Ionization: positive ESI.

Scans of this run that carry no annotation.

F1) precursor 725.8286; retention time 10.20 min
peak 217.106 5 / peak 264.196 6 / peak 309.278 7 / peak 467.306 5 / peak 681.471 5 / peak 685.435 41 / peak 686.437 15 / peak 687.436 8 / peak 709.970 5 / peak 723.007 5 / peak 723.505 6 / peak 723.545 7 / peak 723.999 7 / peak 725.832 100

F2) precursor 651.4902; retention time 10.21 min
peak 269.113 4 / peak 309.285 4 / peak 366.925 4 / peak 424.220 3 / peak 432.174 4 / peak 461.803 6 / peak 562.762 4 / peak 566.037 4 / peak 648.189 7 / peak 648.427 5 / peak 648.472 4 / peak 648.929 4 / peak 649.315 3 / peak 651.492 100

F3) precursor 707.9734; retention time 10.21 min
peak 157.103 15 / peak 179.111 15 / peak 264.175 16 / peak 309.285 36 / peak 331.228 15 / peak 395.928 17 / peak 454.966 17 / peak 467.314 27 / peak 473.984 16 / peak 696.491 18 / peak 704.811 18 / peak 704.999 16 / peak 706.152 100 / peak 706.242 28

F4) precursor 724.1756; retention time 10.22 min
peak 139.074 17 / peak 165.051 17 / peak 203.072 19 / peak 253.104 19 / peak 267.170 18 / peak 364.904 16 / peak 496.274 20 / peak 663.460 34 / peak 685.434 100 / peak 686.453 55 / peak 703.714 17 / peak 709.535 19 / peak 721.476 24 / peak 722.494 19

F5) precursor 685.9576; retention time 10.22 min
peak 123.040 70 / peak 163.121 53 / peak 337.152 56 / peak 425.039 74 / peak 539.287 53 / peak 571.020 93 / peak 587.353 65 / peak 642.748 70 / peak 660.455 65 / peak 663.976 72 / peak 674.519 79 / peak 682.990 100 / peak 683.920 60 / peak 684.444 56

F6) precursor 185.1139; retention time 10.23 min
peak 84.031 4 / peak 92.927 6 / peak 114.956 26 / peak 117.979 13 / peak 129.973 5 / peak 132.965 14 / peak 140.101 6 / peak 143.956 29 / peak 148.960 14 / peak 158.954 4 / peak 161.970 22 / peak 164.040 5 / peak 179.984 6 / peak 185.115 100

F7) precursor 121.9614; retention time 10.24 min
peak 121.090 8 / peak 121.965 100 / peak 122.097 8

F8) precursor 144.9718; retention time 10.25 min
peak 121.965 100 / peak 123.963 5 / peak 131.961 27

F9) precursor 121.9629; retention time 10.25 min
peak 121.965 100 / peak 122.095 8

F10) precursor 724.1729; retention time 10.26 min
peak 157.118 27 / peak 175.137 25 / peak 215.147 30 / peak 311.215 21 / peak 406.806 22 / peak 524.357 21 / peak 527.980 21 / peak 648.253 25 / peak 663.451 25 / peak 685.439 100 / peak 686.452 32 / peak 699.980 31 / peak 721.494 21 / peak 721.971 27

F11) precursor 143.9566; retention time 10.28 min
peak 121.965 100 / peak 131.961 34

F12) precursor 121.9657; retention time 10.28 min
peak 119.961 5 / peak 121.965 100

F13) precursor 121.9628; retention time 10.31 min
peak 94.062 5 / peak 121.965 100

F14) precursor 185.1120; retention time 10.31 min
peak 114.956 22 / peak 115.962 22 / peak 116.970 11 / peak 117.979 16 / peak 132.965 13 / peak 133.972 12 / peak 139.985 14 / peak 143.956 21 / peak 145.950 12 / peak 158.953 11 / peak 161.967 61 / peak 162.991 18 / peak 179.980 13 / peak 185.114 100

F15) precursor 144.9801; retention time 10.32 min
peak 121.965 100 / peak 131.961 35 / peak 144.981 33

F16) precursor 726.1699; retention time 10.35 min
peak 233.173 8 / peak 325.212 9 / peak 336.964 10 / peak 380.760 7 / peak 428.497 7 / peak 685.424 26 / peak 686.438 14 / peak 710.504 7 / peak 720.872 7 / peak 723.492 14 / peak 723.851 10 / peak 724.461 7 / peak 724.497 12 / peak 726.167 100

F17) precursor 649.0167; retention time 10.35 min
peak 81.030 53 / peak 111.107 62 / peak 178.134 64 / peak 217.102 76 / peak 241.197 67 / peak 311.331 60 / peak 325.174 53 / peak 329.167 60 / peak 329.224 60 / peak 369.366 56 / peak 626.154 58 / peak 628.416 76 / peak 646.398 100 / peak 647.500 71

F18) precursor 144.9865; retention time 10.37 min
peak 121.965 100 / peak 123.964 4 / peak 131.961 32

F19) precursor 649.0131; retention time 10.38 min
peak 113.130 50 / peak 169.195 76 / peak 192.959 55 / peak 255.160 66 / peak 283.267 50 / peak 311.327 71 / peak 312.267 100 / peak 354.211 64 / peak 394.237 52 / peak 622.382 53 / peak 646.450 50 / peak 647.342 50 / peak 647.449 60 / peak 649.010 97

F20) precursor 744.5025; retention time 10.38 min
peak 209.006 15 / peak 269.189 14 / peak 275.182 18 / peak 327.210 18 / peak 363.247 15 / peak 611.477 15 / peak 677.548 16 / peak 685.438 18 / peak 691.736 17 / peak 725.498 17 / peak 725.845 21 / peak 726.494 34 / peak 742.982 15 / peak 744.504 100

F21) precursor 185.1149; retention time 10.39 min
peak 114.957 14 / peak 115.963 15 / peak 117.982 5 / peak 126.967 4 / peak 127.978 5 / peak 132.967 8 / peak 143.958 29 / peak 144.960 4 / peak 160.952 4 / peak 161.970 36 / peak 161.993 8 / peak 163.961 6 / peak 171.979 6 / peak 185.114 100

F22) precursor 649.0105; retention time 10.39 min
peak 169.192 50 / peak 197.224 48 / peak 264.273 50 / peak 312.763 54 / peak 313.200 52 / peak 339.887 63 / peak 363.222 50 / peak 369.374 76 / peak 574.823 59 / peak 603.053 52 / peak 639.569 52 / peak 641.016 59 / peak 647.427 100 / peak 647.477 54

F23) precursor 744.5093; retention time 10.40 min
peak 144.066 9 / peak 165.038 9 / peak 214.135 19 / peak 247.150 10 / peak 331.182 19 / peak 409.275 10 / peak 585.063 10 / peak 729.008 14 / peak 737.506 12 / peak 741.514 13 / peak 741.680 10 / peak 741.756 16 / peak 743.003 13 / peak 744.502 100

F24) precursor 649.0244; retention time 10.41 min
peak 117.087 60 / peak 217.106 49 / peak 312.261 100 / peak 327.187 50 / peak 347.017 44 / peak 371.240 59 / peak 399.328 83 / peak 595.447 46 / peak 621.407 57 / peak 646.464 64 / peak 647.105 50 / peak 647.348 79 / peak 647.450 51 / peak 649.020 66

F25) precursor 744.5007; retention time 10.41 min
peak 242.189 8 / peak 247.160 10 / peak 251.116 9 / peak 284.113 11 / peak 325.230 10 / peak 327.084 9 / peak 445.011 9 / peak 496.323 10 / peak 506.227 9 / peak 605.284 9 / peak 710.495 9 / peak 742.485 13 / peak 742.529 16 / peak 744.501 100

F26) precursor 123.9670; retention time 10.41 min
peak 83.060 32 / peak 115.964 7 / peak 123.964 100

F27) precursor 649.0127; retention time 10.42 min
peak 115.975 49 / peak 117.089 89 / peak 137.039 52 / peak 167.178 49 / peak 264.273 75 / peak 283.249 97 / peak 312.258 75 / peak 509.414 60 / peak 641.009 80 / peak 645.527 57 / peak 645.687 54 / peak 646.151 100 / peak 647.439 98 / peak 649.006 100

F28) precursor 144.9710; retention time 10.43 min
peak 121.965 100 / peak 123.963 6 / peak 131.960 46

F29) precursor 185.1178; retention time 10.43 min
peak 85.063 7 / peak 92.948 11 / peak 114.954 11 / peak 117.980 7 / peak 126.970 8 / peak 132.970 8 / peak 143.959 33 / peak 145.955 8 / peak 148.960 23 / peak 161.968 23 / peak 163.962 8 / peak 171.984 8 / peak 179.977 12 / peak 185.114 100

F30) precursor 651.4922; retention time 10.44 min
peak 113.130 1 / peak 155.177 1 / peak 233.173 1 / peak 311.151 1 / peak 311.332 1 / peak 312.262 1 / peak 312.769 1 / peak 341.288 1 / peak 585.375 1 / peak 649.019 2 / peak 649.355 1 / peak 649.513 3 / peak 649.787 1 / peak 651.493 100

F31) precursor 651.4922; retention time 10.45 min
peak 81.029 1 / peak 113.129 1 / peak 193.138 1 / peak 370.813 1 / peak 427.421 1 / peak 640.533 1 / peak 641.002 1 / peak 649.006 2 / peak 649.411 1 / peak 649.510 1 / peak 651.492 100

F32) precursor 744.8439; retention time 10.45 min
peak 253.147 7 / peak 291.186 9 / peak 297.127 8 / peak 302.203 8 / peak 337.140 8 / peak 424.795 8 / peak 708.505 8 / peak 720.829 7 / peak 740.725 7 / peak 741.628 10 / peak 742.698 8 / peak 743.230 8 / peak 743.342 12 / peak 744.842 100

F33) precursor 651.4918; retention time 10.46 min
peak 85.105 1 / peak 99.117 1 / peak 117.091 1 / peak 212.159 1 / peak 311.337 1 / peak 312.260 1 / peak 447.293 1 / peak 641.508 1 / peak 647.934 1 / peak 649.013 1 / peak 649.286 1 / peak 649.488 1 / peak 649.521 2 / peak 651.491 100

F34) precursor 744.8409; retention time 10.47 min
peak 167.074 5 / peak 255.160 7 / peak 267.174 6 / peak 273.186 9 / peak 308.897 6 / peak 311.210 6 / peak 322.215 5 / peak 577.314 7 / peak 602.410 6 / peak 620.409 7 / peak 637.877 6 / peak 742.508 17 / peak 742.984 6 / peak 744.844 100

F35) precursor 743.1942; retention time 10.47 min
peak 215.141 56 / peak 316.143 65 / peak 345.228 62 / peak 383.239 67 / peak 412.231 60 / peak 461.318 71 / peak 571.223 55 / peak 590.399 85 / peak 689.463 58 / peak 709.481 64 / peak 732.490 55 / peak 739.537 71 / peak 740.701 100 / peak 741.540 56

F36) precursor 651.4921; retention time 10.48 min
peak 369.378 1 / peak 621.439 1 / peak 644.257 1 / peak 648.329 1 / peak 648.450 1 / peak 649.014 1 / peak 649.167 1 / peak 649.510 2 / peak 651.492 100

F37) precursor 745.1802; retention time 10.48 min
peak 137.111 12 / peak 233.167 8 / peak 291.219 10 / peak 302.212 10 / peak 313.198 7 / peak 488.328 8 / peak 641.893 7 / peak 709.760 8 / peak 715.483 10 / peak 723.129 7 / peak 737.667 7 / peak 742.738 9 / peak 743.503 10 / peak 745.180 100

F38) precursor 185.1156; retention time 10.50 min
peak 92.948 5 / peak 102.941 4 / peak 114.956 16 / peak 115.962 18 / peak 116.952 14 / peak 116.971 7 / peak 117.980 18 / peak 130.951 5 / peak 143.957 15 / peak 145.948 6 / peak 161.971 17 / peak 163.965 11 / peak 171.978 7 / peak 185.115 100
